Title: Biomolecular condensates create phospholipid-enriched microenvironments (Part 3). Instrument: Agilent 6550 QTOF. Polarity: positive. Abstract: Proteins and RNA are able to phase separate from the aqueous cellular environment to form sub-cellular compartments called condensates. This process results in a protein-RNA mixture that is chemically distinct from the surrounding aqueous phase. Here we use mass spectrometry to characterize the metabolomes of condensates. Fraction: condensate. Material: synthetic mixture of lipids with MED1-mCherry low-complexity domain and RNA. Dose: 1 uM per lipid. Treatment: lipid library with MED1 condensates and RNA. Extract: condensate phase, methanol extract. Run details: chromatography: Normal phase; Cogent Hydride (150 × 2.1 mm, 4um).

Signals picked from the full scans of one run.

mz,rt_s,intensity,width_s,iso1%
312.211,122,2.9e4,44,-
230.175,122,2.6e4,35,-
214.122,122,1.2e4,4,-
301.141,122,1.2e4,12,-
569.436,122,1.2e4,31,-
270.170,122,1.1e4,28,-
399.344,122,9.6e3,27,-
556.442,122,9.1e3,10,-
185.079,122,8.4e3,9,-
148.060,123,2.9e4,16,-
291.261,123,1.4e4,18,-
383.983,123,1.4e4,33,-
186.113,123,1.3e4,14,-
808.622,123,8.1e3,16,-
289.140,124,3.1e4,19,-
311.256,124,2.4e4,50,-
832.635,124,1.6e4,15,55
114.091,124,1.3e4,17,-
288.216,124,9.3e3,21,-
337.316,124,8.7e3,21,-
367.320,124,8.5e3,23,-
267.229,125,1.6e4,36,-
346.009,125,1.5e4,29,-
219.104,125,1.2e4,24,-
536.415,125,1.2e4,16,-
356.318,125,9.8e3,29,-
191.102,125,9.7e3,8,-
252.124,125,7.8e3,21,-
328.212,126,1.7e4,40,-
585.430,126,1.4e4,34,-
935.644,126,1.3e4,30,-
305.269,126,1.1e4,29,-
413.360,126,8.7e3,10,-
676.468,126,7.9e3,23,-
383.255,126,7.7e3,18,-
218.102,127,4.3e4,16,-
728.588,127,1.4e4,18,-
166.096,127,9.2e3,6,-
411.375,127,8.6e3,21,-
425.400,127,7.1e3,13,-
220.169,128,4.2e4,33,-
209.160,128,2.1e4,7,-
285.133,128,1.2e4,33,-
330.264,128,1.2e4,18,-
600.468,128,1.1e4,19,-
287.124,128,9.6e3,11,-
258.120,128,7.8e3,10,-
307.262,128,7.6e3,13,-
327.204,128,7.0e3,6,-
187.095,129,1.5e4,20,-
818.621,129,1.3e4,16,-
732.548,129,8.7e3,6,-
234.098,129,8.0e3,7,-
252.239,129,7.8e3,13,-
344.280,130,9.8e3,17,-
461.362,130,9.4e3,15,-
700.557,130,8.5e3,12,-
904.693,131,2.8e4,17,-
250.129,131,2.0e4,23,-
261.163,131,7.4e3,8,-
281.209,132,8.3e3,8,-
274.200,132,7.9e3,11,-
202.107,133,1.2e4,28,-
249.100,133,1.1e4,13,-
384.349,133,7.0e3,9,-
300.220,133,6.5e3,6,-
172.097,134,3.6e4,64,-
224.164,134,1.7e4,33,-
905.696,134,1.5e4,16,-
174.076,134,1.1e4,19,-
385.331,134,9.0e3,18,-
230.116,134,8.5e3,5,-
411.383,134,7.0e3,11,-
268.014,134,6.9e3,10,-
412.413,134,6.4e3,9,-
111.053,135,1.2e4,16,-
64.015,135,1.0e4,21,-
156.954,135,1.0e4,11,-
228.136,135,8.7e3,5,-
687.544,135,8.4e3,13,-
468.476,135,7.4e3,14,-
496.506,135,6.8e3,11,-
440.444,135,6.7e3,12,-
228.164,135,6.4e3,6,-
122.096,136,2.2e4,41,-
192.174,136,1.9e4,10,-
772.613,136,1.9e4,22,-
263.232,136,1.5e4,16,-
125.069,136,1.0e4,9,-
233.189,136,1.0e4,14,-
644.495,136,9.2e3,18,-
790.588,137,3.0e4,23,41
313.983,137,1.5e4,10,-
35.058,137,9.3e3,9,-
221.172,137,8.4e3,14,-
388.393,137,7.7e3,12,-
306.201,137,6.1e3,8,-
196.169,138,3.0e4,31,-
359.315,138,1.6e4,24,-
376.340,138,9.8e3,17,-
305.301,138,9.3e3,12,-
580.442,138,7.3e3,12,-
264.145,138,7.1e3,7,-
731.569,138,6.6e3,5,-
222.147,139,2.4e4,17,-
208.134,139,2.2e4,28,-
141.065,139,1.3e4,6,-
223.168,139,1.2e4,11,-
374.377,139,1.1e4,12,-
550.627,139,9.3e3,4,-
280.141,139,7.7e3,8,-
141.090,139,6.1e3,6,-
171.118,139,6.0e3,9,-
270.247,139,6.0e3,7,-
372.347,140,3.5e4,8,29
543.145,140,1.7e4,11,-
195.133,140,1.5e4,11,-
308.185,140,1.2e4,8,-
331.283,140,1.2e4,18,-
133.100,140,8.1e3,17,-
402.408,140,7.2e3,4,-
355.255,140,7.0e3,9,-
329.234,140,7.0e3,11,-
242.180,140,6.0e3,6,-
333.323,140,6.0e3,5,-
521.163,141,4.0e4,14,31
304.299,141,3.9e4,12,-
449.149,141,3.5e4,8,-
740.543,141,2.8e4,10,47
209.166,141,2.7e4,10,-
182.066,141,2.2e4,7,-
234.185,141,2.2e4,8,-
738.528,141,2.0e4,8,40
771.515,141,1.6e4,8,44
314.274,141,1.3e4,7,-
721.505,141,1.2e4,18,74
344.319,141,1.1e4,5,-
761.536,141,1.0e4,6,-
723.515,141,1.0e4,6,-
752.541,141,8.2e3,5,-
561.488,141,8.1e3,4,-
358.332,141,8.1e3,6,-
337.062,141,7.6e3,4,-
563.503,142,4.3e4,13,47
775.550,142,4.0e4,10,53
589.519,142,3.4e4,12,44
764.544,142,3.2e4,10,54
318.315,142,2.8e4,13,-
749.532,142,2.3e4,8,54
502.192,142,2.1e4,12,-
797.530,142,2.1e4,9,45
675.424,142,1.6e4,6,-
745.500,142,1.4e4,7,-
591.533,142,1.3e4,6,-
778.559,142,1.2e4,7,-
735.519,142,1.2e4,6,61
216.159,142,1.1e4,31,-
538.443,142,1.1e4,6,-
196.134,142,1.0e4,21,-
152.107,142,9.4e3,21,-
227.126,142,8.3e3,12,-
330.305,142,7.3e3,6,-
313.273,143,3.3e4,53,-
245.100,143,1.8e4,11,-
346.346,143,1.7e4,13,-
747.518,143,1.7e4,7,47
419.256,143,1.6e4,7,-
530.224,143,1.1e4,9,-
769.499,143,9.5e3,4,-
301.239,143,9.3e3,5,-
290.284,144,3.8e4,12,-
168.011,144,3.2e4,12,-
223.120,144,2.3e4,13,-
240.146,144,2.1e4,13,-
210.115,144,1.6e4,37,-
480.513,144,1.4e4,5,-
744.578,144,1.2e4,17,-
512.503,144,1.1e4,4,-
540.534,144,1.0e4,4,-
439.379,144,1.0e4,9,-
348.292,144,9.0e3,6,-
573.303,144,7.6e3,4,-
170.117,145,4.3e4,23,-
223.118,145,2.2e4,10,-
452.482,145,1.8e4,4,-
568.457,145,1.7e4,6,-
190.106,145,1.7e4,15,-
517.472,145,1.6e4,5,-
519.488,145,1.6e4,5,-
503.457,145,1.5e4,4,-
730.567,145,1.5e4,31,-
262.130,145,1.4e4,17,-
332.293,145,1.3e4,9,-
198.148,145,1.3e4,19,-
396.419,146,3.1e4,5,-
424.450,146,2.2e4,5,-
326.378,146,2.0e4,5,-
304.264,146,1.5e4,7,-
318.279,146,1.4e4,7,-
306.242,146,1.4e4,7,-
